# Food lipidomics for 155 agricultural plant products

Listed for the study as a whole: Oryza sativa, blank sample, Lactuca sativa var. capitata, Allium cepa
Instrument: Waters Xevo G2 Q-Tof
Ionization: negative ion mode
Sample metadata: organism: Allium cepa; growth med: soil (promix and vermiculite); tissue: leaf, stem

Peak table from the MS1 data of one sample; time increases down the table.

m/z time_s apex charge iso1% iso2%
322.715 306 4.8e2 - - -
960.492 306 4.7e2 - - -
320.716 306 2.8e2 - - -
816.620 306 2.4e2 - - -
981.527 306 8.0e2 - - -
804.573 306 4.5e2 - - -
826.554 306 4.2e2 - - -
142.881 306 3.5e2 - - -
987.519 306 5.8e2 - - -
984.543 306 4.1e2 - - -
849.601 306 3.7e2 - - -
1068.509 307 6.4e2 - - -
1021.494 307 6.4e2 - - -
959.493 307 5.8e2 - - -
695.452 307 5.6e2 - - -
1084.504 307 3.6e2 - - -
671.459 307 7.5e2 - - -
637.509 307 3.8e2 - - -
848.604 307 3.6e2 - - -
1011.580 307 3.3e2 - - -
999.518 307 7.5e2 1 35 -
765.612 307 6.6e2 - - -
981.513 307 6.6e2 - - -
772.585 307 4.4e2 - - -
988.516 307 3.4e2 - - -
1219.512 307 2.1e2 - - -
826.633 307 6.4e2 - - -
1083.491 307 4.5e2 - - -
693.445 307 4.1e2 - - -
828.580 307 3.9e2 - - -
723.551 307 3.7e2 - - -
124.051 307 2.9e2 - - -
626.547 308 6.5e2 - - -
864.597 308 4.9e2 - - -
973.542 308 4.4e2 - - -
1023.488 308 4.0e2 - - -
829.597 308 3.2e2 - - -
1050.743 308 2.7e2 - - -
601.525 308 2.5e2 - - -
827.565 308 7.4e2 - - -
695.464 308 4.4e2 - - -
1022.502 308 4.2e2 - - -
599.519 308 4.0e2 - - -
926.606 308 3.5e2 - - -
1039.498 308 2.8e2 - - -
696.456 308 4.9e2 - - -
832.600 308 4.7e2 - - -
814.567 308 3.7e2 - - -
974.526 308 3.6e2 - - -
201.805 308 2.4e2 - - -
1217.521 309 2.2e2 - - -
699.598 309 8.6e2 - - -
995.538 309 4.9e2 - - -
1096.462 309 4.6e2 - - -
1050.510 309 4.1e2 - - -
1023.532 309 3.8e2 - - -
1013.562 309 3.5e2 - - -
962.565 309 3.5e2 - - -
1083.475 309 3.1e2 - - -
994.553 309 3.1e2 - - -
1006.547 310 6.4e2 - - -
1007.534 310 5.0e2 1 81 -
958.547 310 4.5e2 - - -
1028.435 310 4.0e2 - - -
935.529 310 3.1e2 - - -
1049.526 311 5.2e2 - - -
1045.590 311 2.1e2 - - -
1037.453 312 7.4e2 1 77 -
983.530 312 5.8e2 - - -
1547.107 312 4.8e2 - - -
199.805 313 5.2e2 - - -
985.533 313 4.6e2 - - -
1030.427 313 3.9e2 - - -
219.847 315 7.7e2 - - -
134.894 315 4.6e2 - - -
940.932 315 4.2e2 - - -
1097.477 315 3.2e2 - - -
1033.578 316 4.1e2 - - -
967.535 316 3.4e2 - - -
1009.563 316 2.1e2 - - -
195.812 317 8.4e2 - - -
843.681 317 7.3e2 - - -
961.538 317 7.0e2 - - -
769.571 317 6.1e2 - - -
905.667 317 5.1e2 1 72 -
957.526 317 4.9e2 - - -
1073.380 317 4.9e2 - - -
1027.557 317 4.1e2 1 44 -
137.007 317 2.9e2 - - -
1002.660 318 6.7e2 1 73 52
1002.564 318 4.6e2 - - -
1010.552 318 2.9e2 - - -
1038.576 318 2.7e2 - - -
1009.465 318 2.4e2 - - -
1022.542 319 7.4e2 - - -
784.592 319 4.2e2 1 61 -
697.476 320 2.7e2 - - -
803.555 320 2.1e2 - - -
858.628 321 5.6e2 - - -
739.623 321 3.8e2 - - -
586.524 321 3.6e2 - - -
672.478 321 3.5e2 - - -
810.609 321 2.9e2 - - -
871.613 321 2.6e2 - - -
1241.812 322 5.5e2 - - -
395.392 322 3.1e2 - - -
1194.799 322 2.9e2 - - -
752.574 323 8.4e2 - - -
669.450 323 5.9e2 - - -
221.843 323 4.3e2 - - -
763.608 323 3.6e2 - - -
941.558 323 3.8e2 - - -
828.570 324 4.6e2 - - -
1011.585 324 3.4e2 - - -
841.559 324 3.2e2 - - -
840.583 324 2.5e2 - - -
884.645 324 6.3e2 1 61 -
199.804 324 4.2e2 - - -
868.618 324 5.2e2 - - -
830.585 324 3.7e2 - - -
157.930 324 2.6e2 - - -
990.508 324 2.3e2 - - -
873.672 324 2.2e2 - - -
770.579 324 2.0e2 - - -
671.464 324 8.5e2 - - -
861.645 324 7.4e2 1 73 49
142.883 324 4.3e2 - - -
144.883 325 5.3e2 - - -
667.607 325 3.8e2 - - -
674.567 325 3.6e2 - - -
985.636 325 2.8e2 - - -
924.618 325 8.1e2 - - -
801.599 325 6.6e2 - - -
697.479 325 3.5e2 - - -
827.580 325 8.3e2 - - -
857.612 325 7.5e2 - - -
703.595 325 6.5e2 - - -
824.659 325 3.8e2 - - -
734.572 325 3.7e2 - - -
670.448 325 2.8e2 - - -
797.589 325 7.8e2 - - -
704.579 325 6.2e2 - - -
493.461 325 3.4e2 - - -
952.504 325 2.4e2 - - -
255.827 325 2.0e2 - - -
803.577 326 7.1e2 - - -
134.891 326 5.9e2 - - -
922.636 326 6.1e2 1 45 -
529.429 326 4.4e2 - - -
562.458 327 8.0e2 - - -
693.463 327 2.6e2 - - -
731.371 328 4.1e2 - - -
902.686 329 8.7e2 - - -
634.529 329 6.3e2 - - -
783.592 329 5.9e2 - - -
733.366 329 5.6e2 - - -
903.707 329 5.4e2 - - -
784.614 329 4.6e2 - - -
599.477 330 8.3e2 1 50 -
695.468 330 3.6e2 - - -
596.543 330 2.3e2 - - -
134.039 330 2.2e2 - - -
1465.071 331 8.2e2 - - -
991.487 331 4.6e2 - - -
789.660 331 3.7e2 - - -
995.574 332 5.9e2 - - -
669.455 332 3.7e2 - - -
981.562 332 3.4e2 - - -
221.840 332 2.7e2 - - -
1023.551 332 2.2e2 - - -
1005.535 333 8.3e2 1 69 -
990.562 333 5.2e2 1 65 -
992.520 333 2.6e2 - - -
896.572 336 4.5e2 - - -
561.489 336 7.7e2 - - -
677.585 336 3.1e2 - - -
866.591 336 2.5e2 - - -
988.571 336 2.4e2 - - -
731.615 337 7.4e2 - - -
706.595 337 3.8e2 - - -
200.863 337 2.6e2 - - -
724.620 337 2.1e2 - - -
899.648 337 3.5e2 - - -
219.847 337 3.0e2 - - -
874.632 337 2.3e2 - - -
127.053 337 2.1e2 - - -
824.617 337 2.0e2 - - -
704.594 337 5.8e2 - - -
828.594 337 4.4e2 - - -
322.719 337 3.0e2 - - -
174.958 337 2.5e2 - - -
676.590 338 7.5e2 - - -
672.477 338 3.2e2 - - -
846.602 338 2.7e2 - - -
320.715 338 2.0e2 - - -
886.659 338 8.1e2 - - -
557.451 338 8.0e2 - - -
830.669 338 3.9e2 - - -
900.658 338 2.4e2 - - -
669.451 339 4.1e2 - - -
844.630 340 8.0e2 - - -
696.611 340 6.9e2 1 51 -
794.613 340 4.6e2 - - -
142.880 340 2.3e2 - - -
887.664 341 6.9e2 - - -
978.742 341 3.9e2 - - -
671.472 342 5.3e2 - - -
187.946 342 2.1e2 - - -
671.460 343 7.2e2 - - -
802.560 343 3.6e2 - - -
630.479 343 3.2e2 - - -
200.858 343 2.8e2 - - -
909.687 344 8.2e2 - - -
856.609 344 7.9e2 - - -
1032.695 344 4.9e2 - - -
322.712 344 4.3e2 - - -
148.046 344 3.9e2 - - -
134.899 344 3.5e2 - - -
969.674 344 8.5e2 - - -
630.550 344 6.6e2 - - -
199.808 344 2.1e2 - - -
587.475 344 4.5e2 - - -
770.631 344 4.0e2 - - -
955.726 344 3.7e2 - - -
968.576 344 3.4e2 - - -
780.608 344 3.0e2 - - -
942.570 344 2.1e2 - - -
106.044 345 5.0e2 - - -
647.532 345 3.4e2 - - -
187.942 345 2.0e2 - - -
669.443 345 5.1e2 - - -
1074.728 345 2.4e2 - - -
868.604 345 2.2e2 - - -
814.621 345 6.8e2 - - -
985.699 345 3.3e2 - - -
159.975 345 2.2e2 - - -
765.619 345 6.8e2 - - -
1002.744 345 5.6e2 1 45 -
859.609 345 4.3e2 - - -
770.620 345 3.0e2 - - -
320.719 346 4.4e2 - - -
876.616 346 4.0e2 - - -
898.648 346 2.4e2 - - -
695.466 346 6.1e2 - - -
826.612 346 4.7e2 - - -
884.642 346 2.6e2 - - -
982.721 346 4.6e2 - - -
696.484 346 2.9e2 - - -
1073.728 346 2.7e2 - - -
938.547 346 7.8e2 - - -
157.931 346 4.1e2 - - -
425.427 346 3.4e2 - - -
910.581 347 5.4e2 - - -
136.052 347 3.2e2 - - -
858.638 347 3.4e2 - - -
320.710 347 2.6e2 - - -
911.608 347 2.6e2 - - -
800.622 347 2.1e2 - - -
123.054 347 2.0e2 - - -
671.469 347 8.0e2 - - -
859.622 347 4.2e2 - - -
1073.746 347 3.6e2 - - -
955.746 347 2.8e2 - - -
199.804 347 2.6e2 - - -
673.474 347 2.2e2 - - -
144.883 347 5.0e2 - - -
981.717 347 4.8e2 - - -
195.814 347 3.7e2 - - -
1009.752 348 5.9e2 - - -
952.512 348 5.7e2 1 44 -
802.565 348 4.4e2 - - -
696.470 348 4.0e2 - - -
324.711 348 3.2e2 - - -
968.576 348 2.8e2 - - -
1096.731 348 2.4e2 - - -
559.470 349 5.7e2 - - -
1131.713 349 5.3e2 - - -
1082.724 349 2.1e2 - - -
1069.703 349 7.7e2 1 49 -
159.977 349 3.8e2 - - -
197.804 349 3.4e2 - - -
696.462 349 3.1e2 - - -
570.532 349 2.9e2 - - -
768.657 349 2.8e2 - - -
485.288 350 3.9e2 - - -
800.570 350 3.9e2 - - -
616.540 350 2.6e2 - - -
767.671 350 8.3e2 - - -
672.479 350 3.7e2 - - -
796.629 351 7.8e2 - - -
782.601 351 3.7e2 - - -
937.533 352 7.2e2 1 84 -
142.880 352 5.6e2 - - -
951.516 354 3.7e2 1 83 -
101.934 354 2.5e2 - - -
1203.511 355 5.5e2 1 81 -
900.674 355 5.1e2 - - -
669.454 355 4.4e2 - - -
899.534 355 4.3e2 - - -
800.534 355 2.3e2 - - -
733.627 356 7.5e2 - - -
731.629 356 6.8e2 - - -
1203.530 356 6.4e2 1 69 -
886.665 356 5.4e2 - - -
749.659 356 3.7e2 - - -
134.896 356 2.6e2 - - -
320.714 356 2.0e2 - - -
557.452 358 7.6e2 - - -
137.010 358 2.9e2 - - -
221.843 360 4.7e2 - - -
889.646 360 2.9e2 - - -
924.605 362 6.9e2 - - -
846.639 362 6.4e2 - - -
1009.552 362 4.0e2 - - -
1205.520 362 3.9e2 - - -
109.037 363 4.8e2 - - -
750.686 365 3.1e2 - - -
705.620 366 4.2e2 - - -
696.650 366 3.8e2 - - -
952.531 366 3.2e2 - - -
1082.769 367 4.2e2 - - -
856.619 367 3.9e2 - - -
743.658 367 2.7e2 - - -
322.712 367 2.4e2 - - -
871.645 368 7.5e2 - - -
876.661 369 6.7e2 - - -
873.676 369 5.6e2 - - -
759.661 369 3.8e2 - - -
199.807 369 3.7e2 - - -
697.484 369 2.8e2 - - -
197.810 370 4.6e2 - - -
670.459 370 2.0e2 - - -
856.607 370 7.9e2 - - -
806.623 370 7.2e2 - - -
695.475 370 4.5e2 - - -
1205.540 370 2.4e2 - - -
588.509 371 5.2e2 - - -
792.686 371 4.7e2 - - -
762.594 371 3.0e2 - - -
102.932 371 2.0e2 - - -
798.660 371 7.7e2 1 30 -
761.586 371 3.8e2 - - -
822.669 371 3.2e2 - - -
693.458 371 2.5e2 - - -
823.640 371 2.4e2 - - -
148.052 372 2.4e2 - - -
747.624 373 6.8e2 - - -
669.463 373 5.7e2 - - -
615.501 373 5.4e2 - - -
825.649 373 3.6e2 - - -
898.672 373 3.5e2 - - -
127.054 373 2.2e2 - - -
934.717 373 4.4e2 - - -
162.839 373 2.2e2 - - -
945.743 374 5.0e2 - - -
935.714 374 4.4e2 1 79 -
961.731 374 3.7e2 - - -
877.660 374 3.2e2 - - -
895.642 374 2.7e2 - - -
134.897 374 2.6e2 - - -
954.564 374 2.3e2 - - -
671.463 374 7.6e2 - - -
900.541 374 6.0e2 - - -
802.555 374 3.3e2 - - -
673.474 374 2.8e2 - - -
951.526 374 2.1e2 - - -
669.454 374 5.5e2 - - -
136.049 374 3.3e2 - - -
812.620 374 3.2e2 - - -
852.643 374 8.1e2 1 56 -
144.883 374 6.1e2 - - -
872.623 374 6.1e2 - - -
875.641 374 5.5e2 - - -
604.504 374 5.5e2 - - -
199.804 374 4.9e2 - - -
938.705 374 3.6e2 - - -
827.559 374 3.5e2 - - -
959.731 374 2.3e2 1 87 -
221.842 375 4.6e2 - - -
162.843 375 4.3e2 - - -
423.420 375 3.9e2 - - -
939.625 375 2.1e2 - - -
585.498 375 5.2e2 - - -
899.526 375 3.1e2 - - -
939.557 375 2.7e2 - - -
843.605 375 2.6e2 - - -
477.469 375 3.3e2 - - -
1204.538 375 2.3e2 - - -
842.590 375 5.5e2 - - -
912.458 375 2.8e2 - - -
915.674 376 5.6e2 - - -
219.846 376 5.0e2 - - -
798.662 376 4.3e2 - - -
697.480 376 3.9e2 - - -
671.470 376 7.8e2 - - -
843.587 376 7.6e2 - - -
322.712 376 7.3e2 - - -
672.457 376 3.2e2 - - -
900.531 376 3.0e2 - - -
137.036 376 2.1e2 - - -
